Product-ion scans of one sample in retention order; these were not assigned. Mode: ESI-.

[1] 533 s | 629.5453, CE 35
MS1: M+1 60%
++++ [70-100%]:
124.947	510.228	261.787	410.429	438.107	506.683	177.080	389.382	145.917

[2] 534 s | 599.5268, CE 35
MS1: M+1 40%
++++ [70-100%]:
463.272	553.321
+++ [30-70%]:
153.022	395.033	193.030	198.873	593.779	100.896
++ [10-30%]:
126.860	259.061

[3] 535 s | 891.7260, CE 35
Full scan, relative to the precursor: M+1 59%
++++ [70-100%]:
609.471	327.216	891.726	281.247
+++ [30-70%]:
345.227
++ [10-30%]:
855.707	670.514	201.112	279.231
+ [0-10%]:
848.065	532.928	302.826	414.952	564.130

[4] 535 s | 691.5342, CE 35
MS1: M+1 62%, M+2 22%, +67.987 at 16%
++++ [70-100%]:
646.531	628.521
+ [0-10%]:
112.985

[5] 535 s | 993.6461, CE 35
++++ [70-100%]:
947.710
+++ [30-70%]:
797.652	112.985
++ [10-30%]:
411.730	541.309	527.421	429.884	869.273	634.015	119.983	128.159
+ [0-10%]:
124.105

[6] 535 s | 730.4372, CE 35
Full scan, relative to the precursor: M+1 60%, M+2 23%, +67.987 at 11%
++++ [70-100%]:
685.438
+++ [30-70%]:
463.291	595.388	553.341	462.288
++ [10-30%]:
552.339	594.386
+ [0-10%]:
375.240	555.320	258.187	163.030	121.017	85.986	284.247

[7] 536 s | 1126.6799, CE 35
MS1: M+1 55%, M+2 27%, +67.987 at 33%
++++ [70-100%]:
944.700
+++ [30-70%]:
112.985	926.739	408.323
++ [10-30%]:
573.725	160.914	254.769	136.021	137.891	110.144	135.177	122.142

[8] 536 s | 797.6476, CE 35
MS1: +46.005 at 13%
++++ [70-100%]:
619.404	751.501
+++ [30-70%]:
751.385	469.320	797.654	671.236	665.893
++ [10-30%]:
371.149	558.362	154.867	220.865	167.822	100.933	107.084

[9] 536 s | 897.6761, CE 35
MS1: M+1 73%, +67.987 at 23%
++++ [70-100%]:
281.248	252.885	409.078	329.737	490.775	445.359
+++ [30-70%]:
236.073	208.143	171.805	132.921	107.894	101.128	107.036	96.039

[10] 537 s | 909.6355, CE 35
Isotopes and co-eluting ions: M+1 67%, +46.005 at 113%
++++ [70-100%]:
96.959	909.641
+++ [30-70%]:
257.052	357.309	130.834	179.044	118.976
++ [10-30%]:
108.847	133.917

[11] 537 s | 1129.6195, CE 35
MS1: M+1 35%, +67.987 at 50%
++++ [70-100%]:
112.985
+++ [30-70%]:
248.958	869.427
++ [10-30%]:
524.345	1054.599	374.407	191.171	172.032

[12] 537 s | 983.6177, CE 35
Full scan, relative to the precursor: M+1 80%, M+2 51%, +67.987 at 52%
++++ [70-100%]:
797.652
+++ [30-70%]:
102.956	978.244	948.056
++ [10-30%]:
366.845	236.798	157.812	185.116	194.899	148.954	145.960	116.076	113.073

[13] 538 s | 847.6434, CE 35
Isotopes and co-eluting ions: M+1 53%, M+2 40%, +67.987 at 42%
++++ [70-100%]:
797.651
++ [10-30%]:
168.042

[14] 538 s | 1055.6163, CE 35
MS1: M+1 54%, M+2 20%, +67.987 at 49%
++++ [70-100%]:
174.955
+++ [30-70%]:
146.960
++ [10-30%]:
242.942
+ [0-10%]:
193.182	366.833	159.941	118.937

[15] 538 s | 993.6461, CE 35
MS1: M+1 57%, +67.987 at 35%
++++ [70-100%]:
112.985	797.651
++ [10-30%]:
180.972
+ [0-10%]:
857.670	947.716	817.855	207.073	942.693	738.414	675.517	904.516	979.802	352.436	663.204

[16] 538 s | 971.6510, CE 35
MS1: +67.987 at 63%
++++ [70-100%]:
158.978	130.983
++ [10-30%]:
865.623	169.111	183.957	148.161	108.982
+ [0-10%]:
106.939	128.928	97.978	109.922

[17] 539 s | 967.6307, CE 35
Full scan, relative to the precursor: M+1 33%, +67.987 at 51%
++++ [70-100%]:
771.636	112.985
+++ [30-70%]:
814.316
++ [10-30%]:
167.815	261.873	177.808	184.027	205.198	109.046	118.039	116.137

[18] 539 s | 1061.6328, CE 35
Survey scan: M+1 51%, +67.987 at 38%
++++ [70-100%]:
112.985
+++ [30-70%]:
248.959
++ [10-30%]:
797.652	416.695	270.054	401.396	328.126	180.972	728.786	244.123	478.927	379.234	660.578	327.976

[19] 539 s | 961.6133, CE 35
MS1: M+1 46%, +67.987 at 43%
++++ [70-100%]:
174.955
+++ [30-70%]:
146.960
++ [10-30%]:
941.367	406.914	586.025	254.270	388.258	368.010	218.973
+ [0-10%]:
169.817	121.075	107.033	123.981

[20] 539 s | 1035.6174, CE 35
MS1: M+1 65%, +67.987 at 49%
++++ [70-100%]:
112.985
+++ [30-70%]:
382.850	765.531	918.407	473.707	778.884	177.100	257.959	257.728	175.887	135.152	109.076
++ [10-30%]:
101.972	101.950

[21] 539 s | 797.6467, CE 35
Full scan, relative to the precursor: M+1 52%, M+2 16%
++++ [70-100%]:
751.500	469.321	619.404
+++ [30-70%]:
797.656
++ [10-30%]:
483.294	401.757	106.999	133.010	107.866	97.863

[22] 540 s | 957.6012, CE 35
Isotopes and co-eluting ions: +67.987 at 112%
++++ [70-100%]:
771.635
+++ [30-70%]:
911.650	449.287	662.817	208.061	314.077	334.123	148.108	169.017	161.127	102.956	117.055

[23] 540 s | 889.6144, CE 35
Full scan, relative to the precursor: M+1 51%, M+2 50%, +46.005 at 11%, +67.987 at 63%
++++ [70-100%]:
771.636
+++ [30-70%]:
102.956
++ [10-30%]:
357.100	255.234	223.022	181.181	167.877	142.883	98.034

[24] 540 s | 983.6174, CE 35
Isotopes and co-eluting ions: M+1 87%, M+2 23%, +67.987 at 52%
++++ [70-100%]:
797.652
+++ [30-70%]:
102.956	937.667	562.127
++ [10-30%]:
877.009	615.931	263.092	242.062	168.042	368.131

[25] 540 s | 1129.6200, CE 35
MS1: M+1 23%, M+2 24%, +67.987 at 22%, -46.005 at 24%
++++ [70-100%]:
112.985	986.067	995.749	313.042	219.749	195.154
+++ [30-70%]:
296.767	443.243	116.977

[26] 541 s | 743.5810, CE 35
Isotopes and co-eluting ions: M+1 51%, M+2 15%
++++ [70-100%]:
698.383
+++ [30-70%]:
737.002	112.985	152.976	106.989	94.006
++ [10-30%]:
121.097	97.912

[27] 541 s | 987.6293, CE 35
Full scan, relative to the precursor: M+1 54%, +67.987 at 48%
++++ [70-100%]:
174.955
+++ [30-70%]:
146.960	941.779
+ [0-10%]:
304.901	293.347	563.511	385.997	217.066	118.965	189.132	156.145	142.174	123.088	124.849

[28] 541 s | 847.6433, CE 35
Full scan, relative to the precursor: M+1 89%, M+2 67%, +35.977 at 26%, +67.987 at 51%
++++ [70-100%]:
797.651
++ [10-30%]:
168.042
+ [0-10%]:
797.737	801.674	573.328

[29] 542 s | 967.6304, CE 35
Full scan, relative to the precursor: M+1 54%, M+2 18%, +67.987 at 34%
++++ [70-100%]:
112.985	771.636
++ [10-30%]:
180.972	168.042
+ [0-10%]:
240.188	756.103	379.139	244.894	921.570	130.826	107.123	134.039	114.084	117.967

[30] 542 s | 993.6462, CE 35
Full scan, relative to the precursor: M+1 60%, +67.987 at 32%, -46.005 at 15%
++++ [70-100%]:
112.985	797.650
++ [10-30%]:
180.972	668.877	630.411	928.368	124.857	170.925	195.805	238.173	190.940	124.906

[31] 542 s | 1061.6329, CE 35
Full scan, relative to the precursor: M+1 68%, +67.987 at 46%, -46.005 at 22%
++++ [70-100%]:
112.985
+++ [30-70%]:
248.959	772.322	317.264	501.830	529.319	679.833	177.143
++ [10-30%]:
124.864	133.032	120.930	141.979

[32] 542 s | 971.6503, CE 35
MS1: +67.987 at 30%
++++ [70-100%]:
158.977
+++ [30-70%]:
130.983	521.286	366.301	951.679	431.390	841.805	200.141	188.215
++ [10-30%]:
100.049	99.951

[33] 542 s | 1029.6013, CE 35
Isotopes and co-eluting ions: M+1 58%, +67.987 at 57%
++++ [70-100%]:
174.955
+++ [30-70%]:
146.960
++ [10-30%]:
242.943
+ [0-10%]:
883.908	228.847	118.966	893.618	427.246	317.975	357.233	146.954	363.359	228.833	378.020

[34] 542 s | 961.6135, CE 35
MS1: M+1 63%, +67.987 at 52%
++++ [70-100%]:
174.955
+++ [30-70%]:
146.960
+ [0-10%]:
118.965	855.597	465.334	904.683	864.084

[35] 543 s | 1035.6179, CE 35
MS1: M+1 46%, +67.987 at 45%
++++ [70-100%]:
112.985
+++ [30-70%]:
248.959
++ [10-30%]:
906.667	525.416	323.307	364.700	167.850	180.038	107.046	121.115

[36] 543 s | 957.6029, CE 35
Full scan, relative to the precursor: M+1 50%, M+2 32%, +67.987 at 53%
++++ [70-100%]:
771.637	911.651
+++ [30-70%]:
102.956	821.581	935.589	644.901	468.471	335.769	215.225	252.035	260.933
++ [10-30%]:
260.188	113.987	96.896

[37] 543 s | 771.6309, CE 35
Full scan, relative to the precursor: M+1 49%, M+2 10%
++++ [70-100%]:
771.632
+++ [30-70%]:
549.758	489.675	450.756
++ [10-30%]:
234.219	382.450	164.841	120.037	124.846	129.084	101.052	107.064	110.014	92.020

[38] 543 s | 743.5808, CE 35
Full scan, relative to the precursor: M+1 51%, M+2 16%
++++ [70-100%]:
697.383
+++ [30-70%]:
706.622	644.605	727.860	610.010	378.431	198.211	327.727	329.152	427.806	599.605	269.905	438.803
++ [10-30%]:
216.024

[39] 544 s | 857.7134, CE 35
++++ [70-100%]:
797.651
++ [10-30%]:
168.042

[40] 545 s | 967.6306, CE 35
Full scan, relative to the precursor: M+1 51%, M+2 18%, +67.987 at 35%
++++ [70-100%]:
112.985	771.637
++ [10-30%]:
180.972	535.242	653.497	445.446	195.773	478.492	791.054	520.042	408.064	285.895	178.883	398.128

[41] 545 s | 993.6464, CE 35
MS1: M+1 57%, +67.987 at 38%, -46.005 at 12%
++++ [70-100%]:
797.649	112.985
+++ [30-70%]:
947.718
++ [10-30%]:
168.042	344.225	467.543	510.184	239.159	673.472	545.272	228.930	311.888	140.870
+ [0-10%]:
122.990

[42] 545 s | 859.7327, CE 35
++++ [70-100%]:
799.657
++ [10-30%]:
168.042
+ [0-10%]:
859.732	798.654	281.247	795.560

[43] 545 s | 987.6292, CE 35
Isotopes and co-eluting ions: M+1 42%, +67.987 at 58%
++++ [70-100%]:
174.955
+++ [30-70%]:
146.960	941.781
+ [0-10%]:
395.698	118.965	216.859	438.876	173.012	135.002	181.107	136.940	108.105	99.895	99.137

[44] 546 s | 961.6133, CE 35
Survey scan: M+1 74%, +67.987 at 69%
++++ [70-100%]:
174.955
+++ [30-70%]:
146.960
++ [10-30%]:
344.787	541.282	428.491	260.156	425.034

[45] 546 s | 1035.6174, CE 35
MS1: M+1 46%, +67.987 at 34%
++++ [70-100%]:
112.985
+++ [30-70%]:
777.529	905.061	540.061	212.955	734.762	172.166	130.080

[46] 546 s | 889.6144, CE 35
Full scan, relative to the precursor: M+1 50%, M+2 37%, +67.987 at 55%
++++ [70-100%]:
102.956
+++ [30-70%]:
463.536	318.162	332.047	541.572

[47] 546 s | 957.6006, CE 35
++++ [70-100%]:
911.645	582.256	481.711	336.036	356.274	374.800
+++ [30-70%]:
256.757	137.930	119.143	107.004

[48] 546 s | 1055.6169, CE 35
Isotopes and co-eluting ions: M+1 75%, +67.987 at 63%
++++ [70-100%]:
174.955
+++ [30-70%]:
242.942
++ [10-30%]:
146.960	467.759	190.070	288.101	219.817	158.100	170.956	126.994	125.842	102.088	107.022

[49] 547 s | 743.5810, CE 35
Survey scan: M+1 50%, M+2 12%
++++ [70-100%]:
697.381
+++ [30-70%]:
659.272	261.220	346.350	321.993	545.485	311.912	481.140	301.688	168.066	202.053	123.963
++ [10-30%]:
107.029	148.833

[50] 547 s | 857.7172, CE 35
++++ [70-100%]:
797.651
++ [10-30%]:
168.042
+ [0-10%]:
857.718	281.247

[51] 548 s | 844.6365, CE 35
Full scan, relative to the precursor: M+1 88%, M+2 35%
++++ [70-100%]:
785.649	807.483	286.225	222.024
+++ [30-70%]:
106.994	96.903

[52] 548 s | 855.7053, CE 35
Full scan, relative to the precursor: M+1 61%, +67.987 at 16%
++++ [70-100%]:
809.668
+++ [30-70%]:
855.705	281.247	279.232	573.450	575.466
++ [10-30%]:
311.221	647.615	293.211
+ [0-10%]:
171.102	593.476	391.375	455.495	302.820

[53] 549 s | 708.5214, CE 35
++++ [70-100%]:
112.986
+++ [30-70%]:
209.869	241.933	321.042	165.002

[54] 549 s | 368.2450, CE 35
++++ [70-100%]:
324.091	296.097
+++ [30-70%]:
224.076	157.067	104.116
++ [10-30%]:
73.961	268.067	160.050	179.075

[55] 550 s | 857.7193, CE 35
++++ [70-100%]:
797.651
++ [10-30%]:
281.247	857.719	168.042
+ [0-10%]:
575.465	311.221	293.211

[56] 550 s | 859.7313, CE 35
++++ [70-100%]:
799.663
++ [10-30%]:
859.730	281.247	168.042
+ [0-10%]:
282.250	795.558

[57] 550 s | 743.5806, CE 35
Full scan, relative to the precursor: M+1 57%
++++ [70-100%]:
697.382
+++ [30-70%]:
193.012	457.740	403.309	212.952	268.851	216.038	153.100
++ [10-30%]:
100.950

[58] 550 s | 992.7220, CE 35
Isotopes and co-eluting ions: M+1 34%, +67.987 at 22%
++++ [70-100%]:
946.715
++ [10-30%]:
392.731	324.292	263.905	271.853	193.155	188.197	228.052	172.991
+ [0-10%]:
146.051	140.930	124.863	137.175	130.165

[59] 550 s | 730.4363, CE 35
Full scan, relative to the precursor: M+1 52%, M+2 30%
++++ [70-100%]:
685.438	553.341
+++ [30-70%]:
463.290	595.388	462.288
++ [10-30%]:
552.339
+ [0-10%]:
594.385	376.241	205.988	179.894	569.774	109.960	88.088	446.371

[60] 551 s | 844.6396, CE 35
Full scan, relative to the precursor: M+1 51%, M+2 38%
++++ [70-100%]:
785.652
+ [0-10%]:
168.042	809.668	713.821	564.842	340.350	365.833	326.184	564.330	218.106

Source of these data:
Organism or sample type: Homo sapiens
Mass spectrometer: Obitrap ID-X Tribrid
Study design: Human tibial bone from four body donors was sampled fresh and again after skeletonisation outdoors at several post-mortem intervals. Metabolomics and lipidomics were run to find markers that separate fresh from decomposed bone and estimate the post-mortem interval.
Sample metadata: material: tibial bone; clinical group: deceased body donor; time: 872 days post-mortem; decomposition stage: Skeletonised; method: HILIC, negative ESI, metabolomics
Project: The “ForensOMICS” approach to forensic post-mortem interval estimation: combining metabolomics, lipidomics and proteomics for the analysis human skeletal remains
